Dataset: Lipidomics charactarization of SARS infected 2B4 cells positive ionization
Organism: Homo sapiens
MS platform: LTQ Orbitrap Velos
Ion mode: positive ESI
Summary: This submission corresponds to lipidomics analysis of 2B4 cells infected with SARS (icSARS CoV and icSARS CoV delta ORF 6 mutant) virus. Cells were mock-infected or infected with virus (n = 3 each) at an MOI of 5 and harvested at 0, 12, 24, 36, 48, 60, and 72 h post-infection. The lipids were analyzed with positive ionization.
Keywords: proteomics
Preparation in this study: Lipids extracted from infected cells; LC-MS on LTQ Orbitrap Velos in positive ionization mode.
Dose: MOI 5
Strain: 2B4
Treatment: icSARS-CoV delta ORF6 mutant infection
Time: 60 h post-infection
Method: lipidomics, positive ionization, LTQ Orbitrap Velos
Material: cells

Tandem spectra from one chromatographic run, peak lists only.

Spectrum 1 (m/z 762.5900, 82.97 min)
+ [<5%]: m/z 378.381
++ [5-25%]: m/z 185.065 186.067 577.550
++++ [>60%]: m/z 184.027

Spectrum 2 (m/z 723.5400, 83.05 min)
+ [<5%]: m/z 665.234 680.493
++ [5-25%]: m/z 359.354 360.185 364.300 365.258 502.510 530.667 577.679 597.523 607.458 608.500 625.622 677.549
+++ [25-60%]: m/z 664.543 705.728 706.623
++++ [>60%]: m/z 599.575

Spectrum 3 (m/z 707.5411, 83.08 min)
+ [<5%]: m/z 465.155 561.524 583.561 592.501 632.216 665.135
++ [5-25%]: m/z 689.970
+++ [25-60%]: m/z 184.991
++++ [>60%]: m/z 184.095

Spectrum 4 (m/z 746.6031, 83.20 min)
+ [<5%]: m/z 704.616 729.671
++ [5-25%]: m/z 703.521
++++ [>60%]: m/z 184.044 605.591

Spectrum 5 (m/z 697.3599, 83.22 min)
+ [<5%]: m/z 151.179 254.235
++ [5-25%]: m/z 305.322 310.356 339.971 517.702 571.654 573.534 598.813 599.660 661.468 678.816 688.513
+++ [25-60%]: m/z 312.318 679.829
++++ [>60%]: m/z 311.356 323.380 680.484

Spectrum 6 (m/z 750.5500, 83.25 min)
+ [<5%]: m/z 184.056 266.329 386.277
++ [5-25%]: m/z 361.330 365.355 609.644 626.588 707.593
+++ [25-60%]: m/z 387.342 392.289 732.572
++++ [>60%]: m/z 364.216 390.259

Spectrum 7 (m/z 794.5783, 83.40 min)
++ [5-25%]: m/z 437.430 457.340 459.276 508.161 535.678 537.563 611.651 614.679 736.531 776.635 777.656
+++ [25-60%]: m/z 495.509 521.528 523.516 549.535 735.582
++++ [>60%]: m/z 183.997 653.638

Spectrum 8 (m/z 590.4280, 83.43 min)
+ [<5%]: m/z 219.253 255.205 305.325 327.194 455.521 456.125 556.972 574.618
++ [5-25%]: m/z 251.262 527.272 530.414 531.186 555.585 572.343
++++ [>60%]: m/z 573.479

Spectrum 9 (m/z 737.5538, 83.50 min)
++ [5-25%]: m/z 175.183 183.993 457.447 583.716 597.577 625.634 677.388 681.561 697.490 720.331
+++ [25-60%]: m/z 319.359 475.422 591.704 601.683 613.646 663.591 719.506
++++ [>60%]: m/z 263.291

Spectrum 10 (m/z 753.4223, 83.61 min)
++ [5-25%]: m/z 339.870 362.230 364.290 365.273 389.773 417.354 496.492 655.639 694.601 710.544 717.203
+++ [25-60%]: m/z 361.381 612.495 736.498
++++ [>60%]: m/z 379.405 392.285 393.299 735.628

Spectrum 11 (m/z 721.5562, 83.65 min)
+ [<5%]: m/z 376.309 465.399 561.953 662.264 679.712 706.018
++ [5-25%]: m/z 184.925 469.341 541.448 580.618 596.369 597.757 703.586
+++ [25-60%]: m/z 606.402 661.608 704.512
++++ [>60%]: m/z 184.015 595.431

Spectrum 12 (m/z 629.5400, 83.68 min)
+ [<5%]: m/z 163.214 203.062 555.620 612.561
++ [5-25%]: m/z 267.316 271.244 289.246 343.286 345.238
+++ [25-60%]: m/z 342.274
++++ [>60%]: m/z 341.266
